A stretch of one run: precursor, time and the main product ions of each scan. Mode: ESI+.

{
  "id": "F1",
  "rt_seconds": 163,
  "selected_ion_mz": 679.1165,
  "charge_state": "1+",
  "data": {"299.054": 115, "300.062": 32, "327.055": 68, "329.070": 36, "339.056": 39, "367.014": 76, "375.046": 35, "385.023": 503, "386.027": 104, "387.040": 59, "389.018": 223, "390.029": 46, "395.007": 118, "401.025": 51, "403.034": 999, "404.037": 201, "405.047": 44, "407.028": 77, "408.043": 32, "413.018": 329, "414.020": 77, "415.037": 33, "421.043": 141, "431.029": 415, "432.031": 86, "441.052": 65, "459.068": 38, "469.044": 167, "470.057": 33, "487.054": 569, "488.059": 138, "496.123": 88, "497.126": 64, "505.066": 62, "651.122": 95, "652.137": 46}
}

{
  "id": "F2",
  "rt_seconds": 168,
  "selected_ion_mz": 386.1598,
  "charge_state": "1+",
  "data": {"109.029": 43, "130.086": 491, "131.090": 33, "137.061": 43, "166.052": 21, "169.066": 20, "183.082": 40, "197.061": 33, "201.054": 101, "211.076": 430, "212.079": 78, "215.070": 999, "216.074": 178, "239.073": 21, "257.081": 480, "258.083": 87, "299.059": 50, "386.160": 660}
}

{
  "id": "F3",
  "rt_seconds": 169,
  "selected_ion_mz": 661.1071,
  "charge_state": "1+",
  "data": {"85.029": 50, "140.070": 43, "145.029": 55, "177.055": 898, "219.177": 65, "284.871": 35, "361.031": 43, "367.018": 42, "373.029": 39, "375.043": 87, "383.013": 46, "385.023": 502, "386.032": 102, "389.018": 343, "390.029": 50, "395.007": 204, "397.029": 128, "401.026": 164, "402.026": 41, "403.034": 999, "404.037": 231, "407.037": 49, "413.018": 503, "414.029": 153, "415.040": 120, "421.053": 155, "431.028": 505, "432.039": 59, "433.050": 40, "441.056": 99, "459.070": 42, "469.053": 194, "487.055": 556, "488.067": 137, "489.075": 36, "633.120": 65}
}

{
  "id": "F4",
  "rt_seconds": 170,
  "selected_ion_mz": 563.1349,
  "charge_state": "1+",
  "data": {"283.059": 292, "295.064": 300, "299.055": 253, "307.061": 294, "311.054": 376, "313.070": 699, "323.055": 322, "325.070": 426, "337.070": 999, "338.074": 280, "341.066": 274, "349.071": 488, "353.066": 305, "363.086": 448, "365.065": 416, "367.081": 280, "375.087": 258, "377.064": 302, "379.081": 680, "381.097": 716, "387.086": 266, "395.076": 534, "405.098": 565, "407.075": 586, "417.119": 351, "423.112": 407, "425.087": 459, "447.109": 410, "465.118": 307, "473.127": 227, "479.097": 215, "483.130": 257, "497.108": 511, "509.157": 449, "511.123": 220, "527.131": 329}
}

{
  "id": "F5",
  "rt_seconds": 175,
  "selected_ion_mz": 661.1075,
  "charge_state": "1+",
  "data": {"177.057": 149, "283.065": 116, "311.059": 104, "367.020": 100, "369.028": 509, "373.022": 213, "375.042": 92, "379.015": 80, "385.023": 651, "386.032": 94, "387.039": 757, "389.018": 374, "390.027": 55, "395.015": 290, "396.017": 107, "397.023": 330, "401.025": 138, "403.034": 999, "404.039": 196, "405.051": 94, "407.036": 137, "413.018": 628, "414.029": 157, "415.033": 313, "421.052": 177, "431.029": 585, "432.034": 80, "441.058": 59, "453.057": 139, "469.043": 213, "471.060": 467, "480.136": 109, "487.054": 538, "488.065": 141, "633.128": 55, "635.140": 149}
}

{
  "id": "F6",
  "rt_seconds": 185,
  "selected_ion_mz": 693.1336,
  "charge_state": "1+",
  "data": {"85.029": 52, "107.883": 57, "174.079": 267, "175.081": 60, "191.073": 193, "197.914": 47, "313.071": 354, "314.077": 87, "327.091": 53, "341.072": 93, "343.087": 227, "344.091": 63, "353.072": 255, "354.075": 60, "355.085": 70, "358.792": 52, "385.030": 114, "399.041": 405, "401.022": 62, "403.042": 306, "404.044": 186, "415.036": 382, "416.045": 57, "417.050": 999, "418.061": 215, "433.049": 68, "435.067": 90, "478.051": 54, "483.068": 112, "501.079": 265, "502.079": 102, "507.025": 56, "510.150": 113, "511.155": 71, "546.169": 87, "547.173": 69}
}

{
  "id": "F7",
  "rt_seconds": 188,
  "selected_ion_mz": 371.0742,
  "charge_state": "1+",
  "data": {"81.071": 53, "86.097": 148, "92.029": 34, "108.997": 36, "124.089": 434, "147.046": 79, "159.072": 41, "167.072": 47, "199.183": 52, "371.074": 999}
}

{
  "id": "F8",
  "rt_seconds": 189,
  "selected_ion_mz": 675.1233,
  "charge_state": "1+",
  "data": {"103.893": 70, "124.883": 54, "143.020": 59, "184.076": 65, "220.934": 59, "240.157": 64, "387.055": 74, "399.040": 483, "403.041": 306, "409.032": 313, "415.043": 80, "417.049": 999, "418.055": 164, "427.034": 510, "428.043": 75, "435.068": 132, "445.043": 598, "446.056": 79, "447.064": 65, "453.434": 60, "483.065": 105, "501.071": 546, "502.080": 118, "615.970": 62}
}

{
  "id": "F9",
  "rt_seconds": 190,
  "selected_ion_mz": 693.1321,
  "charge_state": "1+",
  "data": {"174.079": 24, "191.072": 30, "313.073": 45, "353.070": 25, "367.020": 76, "375.046": 54, "383.012": 21, "385.023": 591, "386.027": 176, "387.033": 20, "389.025": 74, "400.969": 22, "401.018": 374, "402.029": 80, "403.034": 999, "404.037": 225, "405.042": 31, "419.029": 140, "420.032": 21, "421.045": 165, "422.056": 29, "431.036": 21, "439.040": 25, "441.048": 91, "451.040": 55, "457.050": 22, "459.070": 77, "469.047": 159, "470.059": 62, "487.054": 97, "488.064": 21, "513.083": 23, "529.075": 29, "587.117": 29}
}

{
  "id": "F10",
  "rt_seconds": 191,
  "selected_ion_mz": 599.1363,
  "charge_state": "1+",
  "data": {"109.029": 65, "127.041": 59, "149.061": 125, "177.057": 100, "181.087": 62, "184.075": 193, "209.084": 305, "225.007": 56, "306.053": 63, "319.062": 253, "320.069": 123, "329.068": 205, "331.086": 79, "334.044": 59, "335.057": 107, "347.058": 242, "375.051": 108, "407.080": 84, "435.076": 89, "453.083": 76, "461.090": 86, "462.091": 61, "479.100": 124, "496.106": 119, "497.115": 258, "509.108": 135, "559.747": 70, "563.123": 111, "570.857": 76, "581.137": 296, "582.139": 106, "599.136": 999}
}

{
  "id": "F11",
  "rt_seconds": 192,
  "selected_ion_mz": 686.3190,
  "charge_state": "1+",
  "data": {"84.081": 156, "96.876": 66, "119.050": 251, "120.058": 117, "147.045": 59, "153.103": 112, "155.120": 300, "184.147": 151, "190.781": 53, "257.200": 56, "262.177": 63, "265.086": 999, "266.093": 264, "337.229": 63, "448.227": 86, "462.245": 88, "493.289": 282, "501.057": 69, "503.265": 534, "504.277": 223, "519.068": 211, "521.286": 274, "522.290": 75, "548.297": 114, "588.767": 69, "652.750": 64}
}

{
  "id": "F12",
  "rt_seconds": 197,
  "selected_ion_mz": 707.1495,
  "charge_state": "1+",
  "data": {"76.022": 33, "80.103": 26, "124.899": 24, "140.070": 36, "177.056": 35, "194.206": 27, "241.160": 26, "348.207": 120, "381.035": 102, "399.039": 561, "400.049": 130, "401.739": 40, "403.034": 208, "415.034": 367, "417.050": 999, "418.052": 225, "423.052": 31, "433.050": 159, "435.068": 140, "455.073": 43, "471.068": 38, "483.069": 166, "484.069": 63, "501.078": 119, "525.267": 56, "543.279": 41, "561.282": 241}
}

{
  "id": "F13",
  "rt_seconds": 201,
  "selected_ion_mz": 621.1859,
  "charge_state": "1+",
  "data": {"85.029": 109, "287.026": 32, "287.054": 675, "288.062": 84, "313.037": 35, "313.070": 346, "314.079": 72, "325.071": 107, "327.092": 78, "329.065": 212, "341.071": 100, "343.043": 43, "343.081": 999, "344.085": 194, "351.092": 61, "353.065": 220, "354.076": 56, "355.088": 80, "357.102": 92, "369.103": 33, "379.085": 27, "381.102": 86, "383.083": 82, "397.098": 87, "399.069": 105, "409.091": 140, "415.102": 111, "425.087": 178, "426.096": 28, "427.108": 33, "443.097": 433, "444.100": 127, "445.117": 28, "457.122": 66, "475.124": 190, "476.134": 63}
}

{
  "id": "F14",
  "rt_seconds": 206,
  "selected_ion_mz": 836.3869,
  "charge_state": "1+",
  "data": {"104.108": 64, "112.022": 65, "168.087": 67, "181.136": 66, "231.045": 69, "270.106": 108, "271.114": 60, "275.203": 94, "305.773": 57, "355.189": 64, "356.195": 354, "458.217": 289, "459.219": 82, "509.274": 86, "527.279": 999, "528.291": 347, "599.310": 83, "649.509": 64, "674.346": 311, "784.498": 69}
}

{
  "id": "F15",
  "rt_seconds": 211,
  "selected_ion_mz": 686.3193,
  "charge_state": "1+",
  "data": {"84.082": 35, "98.097": 48, "100.076": 38, "112.114": 43, "119.049": 272, "120.058": 212, "127.040": 39, "155.118": 446, "229.204": 62, "239.191": 204, "257.197": 276, "265.086": 999, "266.089": 241, "342.372": 39, "345.996": 38, "419.206": 69, "422.080": 37, "432.870": 35, "462.247": 48, "493.282": 489, "494.294": 152, "503.265": 329, "504.275": 184, "505.275": 37, "521.276": 687, "522.289": 195, "650.690": 43}
}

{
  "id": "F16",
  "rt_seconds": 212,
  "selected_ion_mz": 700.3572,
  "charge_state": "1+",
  "data": {"85.029": 55, "97.065": 194, "98.032": 28, "102.114": 22, "109.066": 158, "127.040": 31, "141.020": 58, "145.051": 39, "271.209": 55, "299.241": 37, "345.243": 999, "346.253": 240, "458.684": 42, "555.030": 30}
}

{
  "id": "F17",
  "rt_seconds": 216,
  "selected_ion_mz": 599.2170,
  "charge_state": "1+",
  "data": {"119.050": 36, "147.044": 999, "148.049": 110, "163.165": 21, "177.094": 33, "181.050": 157, "184.075": 33, "191.072": 30, "371.072": 38, "371.113": 553, "372.123": 111, "381.378": 23, "383.154": 34, "387.152": 36}
}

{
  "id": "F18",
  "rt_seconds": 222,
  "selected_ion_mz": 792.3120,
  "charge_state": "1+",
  "data": {"103.988": 54, "107.884": 49, "119.846": 47, "147.045": 78, "170.800": 54, "196.197": 59, "200.811": 52, "252.257": 53, "278.078": 115, "323.048": 54, "342.242": 52, "407.226": 182, "419.700": 64, "439.165": 53, "495.258": 74, "515.046": 59, "519.222": 73, "551.276": 694, "552.288": 253, "637.526": 69, "645.262": 93, "662.320": 116, "663.295": 67, "680.318": 999, "681.320": 367, "682.324": 69, "792.311": 358}
}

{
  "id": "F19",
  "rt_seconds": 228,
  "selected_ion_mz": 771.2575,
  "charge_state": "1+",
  "data": {"81.945": 22, "111.132": 27, "147.046": 106, "161.134": 28, "175.039": 138, "184.075": 42, "204.041": 50, "205.047": 999, "206.054": 56, "245.082": 34, "262.256": 113, "287.060": 119, "395.116": 31, "429.160": 107, "607.228": 36, "623.288": 35, "771.263": 669}
}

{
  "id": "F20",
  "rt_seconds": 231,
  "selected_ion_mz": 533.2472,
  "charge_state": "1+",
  "data": {"86.097": 52, "125.001": 23, "134.982": 125, "147.045": 42, "184.073": 708, "185.079": 68, "287.055": 659, "365.234": 72, "421.256": 999, "422.260": 318, "533.249": 146}
}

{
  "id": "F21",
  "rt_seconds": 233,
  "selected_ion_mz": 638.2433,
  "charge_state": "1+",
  "data": {"76.968": 51, "106.077": 49, "140.070": 60, "157.136": 55, "173.973": 47, "184.076": 227, "201.021": 100, "211.041": 74, "240.069": 57, "268.064": 101, "277.219": 74, "294.044": 108, "312.049": 676, "330.066": 98, "331.164": 195, "346.042": 69, "349.175": 303, "365.151": 90, "383.162": 91, "398.279": 57, "509.207": 167, "638.243": 999}
}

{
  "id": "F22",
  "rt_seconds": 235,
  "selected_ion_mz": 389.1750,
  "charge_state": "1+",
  "data": {"81.071": 31, "116.017": 41, "123.118": 31, "126.038": 25, "147.046": 32, "149.024": 999, "162.023": 28, "166.052": 65, "167.036": 112, "178.125": 29, "193.124": 32, "194.047": 26, "208.134": 128, "228.162": 35, "236.114": 79, "240.159": 146, "254.124": 87, "268.141": 76, "286.148": 42, "293.153": 35, "311.147": 115, "325.180": 102, "371.163": 410, "372.174": 90}
}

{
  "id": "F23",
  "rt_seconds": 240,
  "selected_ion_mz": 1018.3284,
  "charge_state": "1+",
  "data": {"91.055": 23, "107.050": 23, "119.051": 68, "147.044": 999, "148.049": 67, "177.035": 21, "179.050": 30, "191.073": 71, "207.091": 36, "223.043": 370, "224.049": 29, "271.101": 25, "308.094": 28, "323.094": 48, "369.114": 121, "683.488": 21}
}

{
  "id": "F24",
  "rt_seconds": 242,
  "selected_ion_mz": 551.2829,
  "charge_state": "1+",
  "data": {"86.097": 27, "104.108": 18, "125.001": 14, "147.046": 24, "184.074": 230, "185.079": 19, "259.082": 9, "293.216": 5, "349.175": 5, "389.237": 20, "390.239": 7, "551.283": 999}
}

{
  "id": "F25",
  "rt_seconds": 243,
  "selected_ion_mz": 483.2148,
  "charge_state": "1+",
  "data": {"81.071": 44, "93.071": 42, "134.982": 157, "140.070": 45, "169.028": 22, "269.179": 58, "270.178": 97, "275.203": 39, "315.196": 38, "371.220": 999, "372.223": 277, "373.232": 24, "483.211": 267}
}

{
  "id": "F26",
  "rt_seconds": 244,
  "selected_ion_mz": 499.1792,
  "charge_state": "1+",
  "data": {"81.071": 61, "82.034": 41, "95.087": 41, "105.072": 40, "147.046": 56, "184.779": 46, "233.193": 98, "279.785": 48, "331.163": 251, "349.169": 999, "350.178": 185, "367.188": 56, "435.075": 65, "485.161": 326}
}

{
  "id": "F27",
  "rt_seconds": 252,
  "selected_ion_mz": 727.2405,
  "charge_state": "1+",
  "data": {"119.051": 121, "139.821": 26, "147.044": 999, "147.817": 26, "148.049": 42, "167.073": 141, "181.051": 59, "199.215": 27, "206.871": 31, "245.081": 725, "246.087": 111, "279.105": 41, "321.384": 32, "339.127": 63, "367.121": 69, "399.150": 168, "417.160": 36}
}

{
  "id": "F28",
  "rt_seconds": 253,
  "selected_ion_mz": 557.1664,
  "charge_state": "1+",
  "data": {"86.097": 32, "109.030": 43, "117.035": 35, "127.040": 24, "145.028": 232, "146.982": 62, "169.050": 159, "177.033": 33, "177.055": 999, "178.058": 119, "303.088": 22, "375.251": 105, "499.242": 79}
}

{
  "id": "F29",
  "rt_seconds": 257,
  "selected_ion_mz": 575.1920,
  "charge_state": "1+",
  "data": {"105.070": 170, "133.065": 272, "147.046": 37, "161.060": 999, "162.063": 129, "184.049": 99, "185.060": 38, "191.070": 134, "193.086": 337, "194.093": 51, "205.050": 45, "215.068": 267, "216.075": 36, "219.065": 29, "230.058": 44, "405.261": 68, "411.142": 122, "412.153": 40, "413.097": 32, "447.352": 28}
}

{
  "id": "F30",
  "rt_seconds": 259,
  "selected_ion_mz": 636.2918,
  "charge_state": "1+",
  "data": {"84.974": 27, "124.082": 32, "167.046": 31, "177.066": 38, "184.076": 261, "191.045": 53, "203.045": 31, "221.055": 31, "232.149": 32, "278.079": 169, "296.090": 36, "300.905": 33, "361.185": 44, "363.197": 251, "489.249": 61, "507.249": 753, "508.253": 260, "509.264": 58, "523.438": 35, "618.287": 54, "619.274": 46, "636.293": 999}
}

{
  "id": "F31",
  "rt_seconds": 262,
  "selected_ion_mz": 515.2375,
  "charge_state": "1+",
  "data": {"107.050": 26, "113.001": 28, "119.087": 27, "134.983": 51, "147.046": 108, "187.966": 24, "283.154": 25, "291.161": 26, "329.250": 24, "347.223": 44, "349.177": 35, "403.246": 999, "404.250": 274, "421.262": 29, "449.820": 23}
}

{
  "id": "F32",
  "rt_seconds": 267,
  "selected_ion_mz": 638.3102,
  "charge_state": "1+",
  "data": {"147.046": 73, "172.087": 33, "221.057": 38, "248.055": 34, "278.080": 180, "306.679": 40, "363.201": 66, "365.219": 222, "451.163": 62, "474.148": 34, "509.196": 61, "509.265": 785, "510.269": 309, "511.275": 44, "562.572": 37, "593.295": 63, "620.310": 72, "638.309": 999}
}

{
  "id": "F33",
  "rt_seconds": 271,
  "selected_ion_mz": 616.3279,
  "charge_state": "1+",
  "data": {"81.071": 46, "95.086": 47, "107.086": 30, "116.018": 43, "162.024": 34, "170.100": 62, "231.043": 110, "256.137": 190, "257.145": 37, "272.123": 45, "277.216": 64, "308.264": 34, "334.220": 59, "340.238": 42, "358.157": 87, "366.246": 95, "367.242": 32, "384.263": 50, "469.214": 40, "469.273": 999, "470.276": 328, "471.274": 73, "541.293": 63, "542.307": 37}
}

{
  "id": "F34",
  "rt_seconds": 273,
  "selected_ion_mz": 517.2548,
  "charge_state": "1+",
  "data": {"85.102": 21, "134.983": 139, "147.044": 244, "165.129": 20, "277.218": 20, "349.240": 30, "405.261": 999, "406.265": 346, "407.272": 51, "423.276": 33, "517.254": 313}
}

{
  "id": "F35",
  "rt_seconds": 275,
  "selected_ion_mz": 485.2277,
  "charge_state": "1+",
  "data": {"95.086": 33, "134.982": 126, "179.146": 41, "317.213": 32, "373.235": 999, "374.239": 284, "391.251": 21, "469.241": 50, "485.226": 230}
}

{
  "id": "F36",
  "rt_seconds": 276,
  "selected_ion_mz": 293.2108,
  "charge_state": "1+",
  "data": {"79.055": 176, "81.070": 326, "83.086": 206, "90.977": 247, "91.055": 118, "93.071": 258, "95.049": 999, "95.087": 302, "96.053": 111, "97.101": 220, "105.071": 186, "107.086": 341, "109.102": 135, "111.082": 131, "119.087": 201, "121.103": 181, "123.082": 133, "125.096": 282, "131.087": 73, "133.102": 261, "135.081": 106, "135.118": 115, "145.103": 140, "147.118": 130, "149.096": 481, "159.119": 143, "163.112": 508, "181.051": 71, "189.115": 137, "209.121": 147, "223.133": 568, "237.112": 275, "257.194": 129, "275.200": 704, "276.204": 239, "293.215": 526}
}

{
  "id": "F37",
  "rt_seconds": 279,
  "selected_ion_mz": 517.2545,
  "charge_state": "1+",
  "data": {"81.071": 25, "134.983": 74, "147.046": 72, "174.132": 22, "176.996": 28, "349.240": 82, "405.262": 999, "406.265": 228, "423.273": 129, "517.254": 577}
}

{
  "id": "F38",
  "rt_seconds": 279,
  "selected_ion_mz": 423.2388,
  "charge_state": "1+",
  "data": {"90.977": 118, "158.966": 12, "194.896": 9, "206.154": 73, "220.935": 97, "238.184": 42, "251.129": 14, "283.125": 38, "288.927": 45, "343.137": 63, "355.193": 13, "361.176": 61, "367.181": 13, "379.186": 40, "423.239": 999}
}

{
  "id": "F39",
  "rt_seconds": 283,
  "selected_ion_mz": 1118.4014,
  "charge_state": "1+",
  "data": {"91.054": 44, "107.050": 24, "119.049": 85, "147.044": 999, "148.047": 78, "167.073": 113, "181.050": 41, "191.073": 23, "217.088": 22, "233.084": 26, "245.057": 43, "245.081": 827, "246.085": 100, "307.101": 29, "335.094": 22, "339.122": 53, "352.099": 26, "367.118": 97, "368.131": 38, "381.139": 32, "384.125": 21, "399.144": 164, "400.147": 45, "417.154": 55, "563.190": 101, "564.205": 34}
}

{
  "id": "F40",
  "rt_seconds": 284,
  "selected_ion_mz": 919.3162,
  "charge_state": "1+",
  "data": {"91.055": 56, "105.071": 23, "107.050": 24, "119.049": 138, "133.066": 21, "147.044": 999, "148.049": 138, "161.062": 90, "167.073": 115, "179.074": 21, "181.052": 37, "191.073": 26, "193.089": 66, "205.089": 34, "207.069": 90, "208.071": 22, "217.089": 36, "245.084": 54, "349.111": 38, "351.129": 23, "368.131": 21, "573.209": 142, "574.225": 90, "775.634": 22}
}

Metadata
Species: Zea mays with Bacillus subtilis
MS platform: Q-Exactive
Preparation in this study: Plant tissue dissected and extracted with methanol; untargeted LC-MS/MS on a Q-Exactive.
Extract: methanol
Material: corn plant tissue
Treatment: Bacillus subtilis inoculation
Project: Corn-Bacillus Interaction V
Tags: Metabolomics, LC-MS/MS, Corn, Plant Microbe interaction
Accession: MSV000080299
